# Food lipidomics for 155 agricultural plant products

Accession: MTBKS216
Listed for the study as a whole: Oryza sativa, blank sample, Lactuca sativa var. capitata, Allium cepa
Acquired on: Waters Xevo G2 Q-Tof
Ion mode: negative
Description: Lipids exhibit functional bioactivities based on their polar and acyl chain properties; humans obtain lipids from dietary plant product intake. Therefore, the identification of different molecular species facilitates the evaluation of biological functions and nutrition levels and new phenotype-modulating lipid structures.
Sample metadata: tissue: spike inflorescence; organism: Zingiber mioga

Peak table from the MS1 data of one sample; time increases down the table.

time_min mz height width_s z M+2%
7.23 1424.973 4.4e2 4 - -
7.24 180.841 9.5e2 4 - -
7.24 197.810 7.0e2 10 - -
7.24 749.618 4.6e2 3 - -
7.25 1089.804 4.6e2 5 - -
7.26 199.807 3.9e2 11 - -
7.27 674.481 4.6e2 1 - -
7.27 317.206 4.1e2 3 - -
7.27 142.883 3.6e2 3 - -
7.27 1154.867 8.9e2 3 1 -
7.27 669.450 8.8e2 7 - -
7.27 1170.815 3.1e2 1 - -
7.28 1452.006 7.1e2 2 - -
7.28 160.052 2.8e2 3 - -
7.28 802.557 2.7e2 3 - -
7.29 219.845 2.8e2 7 - -
7.29 699.489 7.5e2 3 - -
7.30 1450.992 5.8e2 4 - -
7.30 317.211 3.5e2 3 - -
7.30 1198.870 3.4e2 3 - -
7.30 124.048 3.3e2 2 - -
7.31 699.503 5.5e2 3 - -
7.31 195.810 5.1e2 4 - -
7.31 1095.809 3.7e2 3 - -
7.32 1109.846 6.4e2 2 - -
7.32 698.488 5.6e2 4 - -
7.32 144.882 5.5e2 4 - -
7.32 142.883 5.0e2 1 - -
7.32 1136.853 4.1e2 8 - -
7.32 199.808 3.9e2 2 - -
7.32 121.041 2.8e2 2 - -
7.32 1448.975 9.3e2 2 - -
7.32 180.838 9.0e2 9 - -
7.32 985.765 5.8e2 2 - -
7.32 700.494 5.2e2 4 - -
7.32 1087.831 4.4e2 1 - -
7.32 670.453 3.0e2 2 - -
7.33 693.456 8.3e2 3 1 -
7.33 197.807 7.0e2 2 - -
7.33 734.456 4.1e2 2 - -
7.34 892.703 7.4e2 2 - -
7.34 1114.846 7.2e2 2 - -
7.34 673.481 6.7e2 7 - -
7.34 1137.874 4.3e2 3 - -
7.34 1113.851 3.5e2 3 - -
7.34 101.935 2.7e2 7 - -
7.34 643.604 8.5e2 3 - -
7.34 1449.968 6.2e2 5 - -
7.34 1109.850 3.6e2 3 - -
7.35 180.842 9.5e2 3 - -
7.35 826.566 2.8e2 1 - -
7.35 696.468 1.0e3 2 - -
7.35 102.933 3.2e2 2 - -
7.35 891.697 7.6e2 5 - -
7.35 1212.884 3.5e2 2 - -
7.36 1039.803 8.2e2 4 - -
7.36 908.686 7.8e2 2 - -
7.36 881.674 6.2e2 3 - -
7.36 998.771 5.9e2 1 - -
7.36 985.768 1.0e3 4 - -
7.36 643.591 7.8e2 4 1 -
7.36 1447.973 5.4e2 4 - -
7.36 1013.784 4.7e2 3 - -
7.36 1108.818 4.5e2 2 - -
7.36 579.589 4.3e2 2 - -
7.36 1153.820 3.9e2 7 - -
7.37 672.462 1.0e3 4 - -
7.37 606.588 9.7e2 2 - -
7.37 317.214 6.2e2 4 - -
7.37 1168.852 3.6e2 3 - -
7.37 121.043 3.5e2 4 - -
7.38 1040.804 1.0e3 3 - -
7.38 1029.760 4.8e2 4 - -
7.38 322.719 2.9e2 5 - -
7.39 1448.971 5.1e2 2 - -
7.39 1400.977 3.6e2 3 - -
7.39 988.753 2.9e2 4 - -
7.39 1137.866 2.7e2 3 - -
7.40 142.883 5.1e2 2 - -
7.40 1110.836 4.6e2 4 - -
7.40 885.661 3.4e2 4 - -
7.40 1113.852 2.8e2 4 - -
7.41 697.477 9.1e2 2 - -
7.41 299.203 7.9e2 5 - -
7.41 197.804 6.2e2 2 - -
7.42 1123.832 3.6e2 5 - -
7.43 1516.081 4.8e2 2 - -
7.43 219.846 3.1e2 3 - -
7.43 148.052 2.8e2 2 - -
7.43 987.749 3.5e2 2 - -
7.43 697.483 9.2e2 6 1 -
7.43 696.472 7.4e2 3 - -
7.43 845.701 6.7e2 3 - -
7.43 700.494 3.5e2 1 - -
7.44 859.665 5.4e2 6 - -
7.44 199.805 4.9e2 5 - -
7.44 945.778 4.4e2 3 - -
7.44 535.531 3.1e2 1 - -
7.44 560.552 2.7e2 2 - -
7.45 888.688 6.1e2 1 - -
7.45 1122.835 4.8e2 2 - -
7.45 1154.878 3.9e2 2 - -
7.45 643.590 3.8e2 1 - -
7.45 123.057 2.9e2 2 - -
7.45 180.841 8.8e2 4 - -
7.45 697.476 6.9e2 2 - -
7.45 1515.078 4.4e2 3 - -
7.45 286.757 4.0e2 2 - -
7.45 1517.097 3.6e2 3 - -
7.45 885.671 3.2e2 4 - -
7.46 1515.112 2.7e2 2 - -
7.46 1066.812 4.1e2 2 - -
7.46 693.454 4.0e2 1 - -
7.46 1448.977 3.2e2 3 - -
7.46 888.673 5.2e2 3 - -
7.46 1109.850 4.5e2 3 - -
7.47 696.463 5.1e2 2 - -
7.47 1139.859 4.2e2 2 - -
7.47 842.648 3.0e2 1 - -
7.47 698.475 4.2e2 2 - -
7.47 1139.878 3.2e2 3 - -
7.47 843.665 3.2e2 2 - -
7.47 1449.990 3.0e2 3 - -
7.47 1152.814 2.7e2 3 - -
7.47 1518.104 2.7e2 2 - -
7.48 124.051 3.4e2 2 - -
7.48 317.210 3.3e2 3 - -
7.48 1451.999 2.8e2 2 - -
7.48 669.449 8.8e2 2 - -
7.48 144.882 4.7e2 3 - -
7.48 485.281 3.0e2 6 - -
7.48 860.676 3.0e2 3 - -
7.48 1109.826 2.9e2 4 - -
7.48 144.878 3.5e2 3 - -
7.48 1446.962 2.7e2 3 - -
7.49 843.678 4.6e2 2 - -
7.49 971.791 2.9e2 2 - -
7.49 1168.871 4.6e2 1 - -
7.50 859.676 5.8e2 2 - -
7.50 320.711 5.7e2 4 - -
7.50 107.024 4.4e2 2 - -
7.50 631.601 4.1e2 3 - -
7.50 889.676 3.6e2 3 - -
7.50 1153.833 2.9e2 3 - -
7.51 180.843 6.5e2 2 - -
7.51 123.054 6.0e2 2 - -
7.51 870.664 3.6e2 3 - -
7.51 842.678 3.6e2 3 - -
7.51 142.882 4.9e2 6 - -
7.51 1448.937 5.2e2 1 - -
7.51 199.803 4.9e2 1 - -
7.51 1140.854 4.7e2 3 - -
7.51 1101.858 4.7e2 4 - -
7.51 317.215 3.5e2 2 - -
7.52 673.475 5.5e2 3 - -
7.52 1170.835 2.9e2 1 - -
7.53 669.452 6.2e2 2 - -
7.53 1168.885 6.2e2 3 - -
7.53 1089.868 4.4e2 1 - -
7.53 888.683 4.1e2 2 - -
7.53 187.941 3.1e2 5 - -
7.53 861.685 3.1e2 2 - -
7.53 698.487 4.0e2 1 - -
7.53 1449.972 3.9e2 5 - -
7.53 1127.843 3.7e2 2 - -
7.53 881.750 3.3e2 2 - -
7.54 699.494 6.5e2 13 - -
7.54 1089.849 7.3e2 4 - -
7.54 1091.837 5.9e2 2 - -
7.54 199.808 5.4e2 2 - -
7.54 846.701 3.5e2 2 - -
7.54 221.836 3.3e2 2 - -
7.54 1137.872 2.6e2 3 - -
7.54 734.456 4.7e2 3 - -
7.54 1525.124 3.0e2 2 - -
7.54 1206.894 2.8e2 1 - -
7.56 943.747 4.8e2 2 - -
7.56 697.485 7.7e2 3 - -
7.56 673.481 4.9e2 3 - -
7.57 1115.887 4.1e2 2 1 -
7.57 1167.866 3.4e2 3 - -
7.57 1090.841 1.0e3 2 - -
7.57 158.978 1.1e3 2 - -
7.57 176.845 1.0e3 2 - -
7.57 1136.869 4.9e2 3 - -
7.57 943.773 4.4e2 1 - -
7.58 629.592 4.8e2 3 - -
7.58 693.450 6.5e2 3 - -
7.59 845.711 3.7e2 1 1 -
7.59 324.712 2.9e2 1 - -
7.59 1168.861 3.6e2 1 - -
7.59 219.849 3.2e2 2 - -
7.60 860.667 9.4e2 4 1 -
7.60 999.803 8.4e2 2 - -
7.60 1447.971 4.6e2 3 - -
7.60 109.043 8.6e2 4 - -
7.60 672.468 7.7e2 9 - -
7.60 134.035 3.0e2 2 - -
7.61 1136.850 4.4e2 2 - -
7.61 199.803 4.0e2 2 - -
7.61 1194.857 2.8e2 3 - -
7.61 1015.798 9.8e2 4 1 -
7.62 629.584 4.2e2 4 - -
7.62 674.489 2.7e2 3 - -
7.62 547.546 8.6e2 5 - -
7.62 696.475 4.9e2 2 - -
7.62 1153.805 3.1e2 1 - -
7.63 885.681 7.2e2 2 - -
7.63 1453.028 4.2e2 2 - -
7.63 699.487 3.6e2 1 - -
7.63 687.623 6.0e2 3 - -
7.63 1137.858 4.2e2 2 - -
7.63 201.958 3.7e2 3 - -
7.64 713.644 7.3e2 2 - -
7.64 714.648 5.8e2 3 - -
7.64 322.715 4.1e2 3 - -
7.64 182.835 3.6e2 2 - -
7.64 319.231 2.7e2 3 - -
7.65 221.843 3.4e2 2 - -
7.65 136.051 3.0e2 3 - -
7.65 669.440 6.5e2 3 - -
7.66 121.041 4.5e2 2 - -
7.66 845.708 3.6e2 6 - -
7.66 859.647 4.8e2 2 - -
7.66 1015.781 2.7e2 2 - -
7.67 669.454 7.5e2 4 - -
7.67 846.705 4.9e2 2 - -
7.67 144.878 4.2e2 1 - -
7.67 670.445 2.6e2 4 - -
7.68 947.792 6.4e2 4 - -
7.68 673.477 6.7e2 8 - -
7.68 1178.860 3.0e2 3 - -
7.68 885.678 4.0e2 3 1 -
7.68 949.776 3.0e2 1 - -
7.70 187.944 3.5e2 5 - -
7.70 696.465 4.9e2 4 - -
7.70 201.800 4.6e2 1 - -
7.70 199.803 6.9e2 2 - -
7.70 136.058 3.8e2 1 - -
7.71 1142.888 1.1e3 5 - -
7.71 1116.875 6.1e2 3 1 -
7.72 300.208 3.8e2 2 - -
7.72 889.670 3.4e2 1 - -
7.72 845.688 3.3e2 2 1 -
7.72 802.548 2.9e2 3 - -
7.73 734.453 5.1e2 2 - -
7.75 1103.870 8.7e2 3 1 -
7.75 136.050 4.0e2 2 - -
7.75 699.497 6.7e2 2 - -
7.75 299.201 5.8e2 4 - -
7.75 693.448 4.2e2 4 - -
7.75 846.692 4.0e2 1 - -
7.75 219.852 3.4e2 2 - -
7.76 669.454 7.6e2 2 1 -
7.76 1115.877 3.5e2 2 - -
7.76 758.463 3.5e2 4 - -
7.77 142.884 6.8e2 6 - -
7.77 139.007 2.9e2 4 - -
7.77 958.773 2.8e2 3 - -
7.77 322.715 5.7e2 3 - -
7.77 795.397 2.7e2 2 - -
7.77 195.811 1.1e3 9 - -
7.77 1449.973 4.6e2 2 - -
7.77 1091.860 3.2e2 1 - -
7.78 320.719 3.5e2 3 - -
7.78 670.625 6.6e2 4 1 -
7.79 966.769 5.2e2 2 - -
7.79 563.565 3.5e2 1 1 -
7.80 299.200 7.2e2 3 - -
7.80 863.690 6.2e2 2 - -
7.80 199.807 5.2e2 10 - -
7.80 219.847 3.2e2 5 - -
7.80 992.805 6.2e2 2 - -
7.80 535.550 5.6e2 1 - -
7.81 862.680 7.3e2 4 - -
7.81 322.721 4.1e2 2 - -
7.81 187.941 3.3e2 1 - -
7.81 691.427 4.2e2 3 - -
7.81 1129.874 3.1e2 2 - -
7.81 857.769 3.0e2 7 - -
7.82 669.618 1.1e3 4 - -
7.82 643.605 8.0e2 4 1 -
7.83 1017.815 4.8e2 2 - -
7.83 127.051 3.1e2 4 - -
7.84 991.809 9.3e2 3 - -
7.88 607.584 3.2e2 3 - -
7.89 563.571 8.4e2 6 - -
7.90 885.773 3.5e2 3 - -
7.90 162.840 2.7e2 3 - -
7.91 322.716 5.0e2 4 - -
7.92 144.879 6.3e2 2 - -
7.92 884.782 5.7e2 2 - -
7.92 588.588 6.8e2 3 - -
7.92 800.545 4.4e2 2 - -
7.92 199.803 4.3e2 8 - -
7.92 148.049 4.8e2 3 - -
7.92 322.722 3.0e2 2 - -
7.93 1197.925 5.2e2 2 - -
7.93 697.482 7.1e2 5 - -
7.93 106.040 2.8e2 1 - -
7.94 1143.903 7.8e2 3 - -
7.94 908.704 4.5e2 2 - -
7.94 142.884 3.9e2 2 - -
7.95 673.467 6.5e2 2 - -
7.95 199.806 5.8e2 4 - -
7.95 734.463 3.0e2 4 - -
7.95 670.462 2.9e2 2 - -
7.95 973.790 7.2e2 4 - -
7.95 1144.894 5.9e2 2 - -
7.95 160.843 2.8e2 3 - -
7.96 1143.920 7.4e2 2 - -
7.96 693.453 6.2e2 4 - -
7.96 562.575 2.9e2 1 - -
7.96 696.457 5.2e2 2 - -
7.96 1144.903 4.2e2 4 - -
7.96 320.718 3.9e2 3 - -
7.96 221.844 2.7e2 2 - -
7.97 672.472 1.1e3 6 - -
7.97 109.041 8.9e2 1 - -
7.97 699.500 8.3e2 2 - -
7.97 972.789 9.2e2 4 - -
7.97 1145.896 3.2e2 3 - -
7.98 961.763 8.4e2 2 - -
7.98 187.940 3.1e2 2 - -
7.98 963.757 5.3e2 2 - -
7.99 195.812 7.5e2 9 - -
7.99 1025.831 4.9e2 2 - -
7.99 989.775 3.2e2 3 - -
8.00 693.443 3.3e2 3 - -
8.00 883.677 3.2e2 4 - -
8.00 1026.832 5.9e2 1 - -
8.00 1143.898 4.9e2 2 - -
8.00 322.717 4.7e2 1 - -
8.00 221.843 3.9e2 2 - -
8.00 882.673 3.3e2 2 - -
8.01 320.720 3.6e2 2 - -
8.01 694.449 3.1e2 5 - -
8.02 845.710 1.1e3 4 - -
8.02 699.487 5.6e2 3 - -
8.02 219.847 4.8e2 5 - -
8.02 673.488 4.1e2 3 - -
8.02 698.487 3.0e2 2 - -
8.02 971.803 7.7e2 2 - -
8.02 908.694 4.4e2 3 - -
8.03 672.465 1.1e3 2 - -
8.03 845.697 8.9e2 2 1 -
8.03 696.471 6.5e2 3 - -
8.03 142.884 4.5e2 5 - -
8.03 159.979 3.3e2 2 - -
8.03 732.432 2.9e2 2 - -
8.03 802.555 6.8e2 1 - -
8.03 891.706 1.1e3 3 1 -
8.04 180.837 9.8e2 2 - -
8.04 909.704 6.3e2 2 - -
8.04 697.479 9.7e2 7 - -
8.04 138.016 2.8e2 2 - -
8.05 1265.978 6.4e2 3 - -
8.05 699.499 4.7e2 3 1 -
8.05 130.041 3.9e2 4 - -
8.05 669.456 7.5e2 4 - -
8.05 116.926 2.9e2 2 - -
8.07 699.490 8.2e2 2 - -
8.07 673.476 5.5e2 6 1 -
8.07 136.052 3.9e2 3 - -
8.07 197.808 1.0e3 3 - -
8.07 992.815 8.1e2 4 1 -
8.07 1267.007 5.7e2 2 - -
8.07 125.037 5.7e2 1 - -
8.07 576.589 3.7e2 2 - -
8.07 549.562 3.2e2 4 - -
8.07 1292.994 2.8e2 3 - -
8.07 908.684 6.5e2 2 - -
8.07 670.452 3.7e2 7 - -
8.08 199.804 6.4e2 4 - -
8.09 575.577 8.4e2 5 - -
8.09 735.459 6.0e2 2 - -
8.10 700.506 3.0e2 3 - -
8.10 221.845 2.8e2 3 - -
8.10 695.465 1.1e3 3 1 -
8.10 123.057 3.0e2 6 - -
8.10 219.849 7.6e2 2 - -
8.10 669.440 6.0e2 3 - -
8.10 846.714 3.5e2 2 - -
8.11 697.483 7.1e2 2 - -
8.11 672.475 1.1e3 2 - -
8.11 865.756 4.3e2 4 - -
8.12 1131.902 4.7e2 2 1 -
8.12 576.580 6.1e2 2 - -
8.12 1002.843 4.0e2 2 - -
8.12 142.882 3.8e2 5 - -
8.12 221.842 2.9e2 4 - -
8.12 131.039 2.9e2 2 - -
8.13 1001.824 9.4e2 2 - -
8.13 195.810 1.0e3 3 - -
8.13 219.844 4.5e2 7 - -
8.14 697.474 1.0e3 2 - -
8.14 299.204 6.1e2 2 - -
8.14 286.757 2.8e2 2 - -
8.14 124.053 4.0e2 2 - -
8.14 1120.901 3.2e2 2 - -
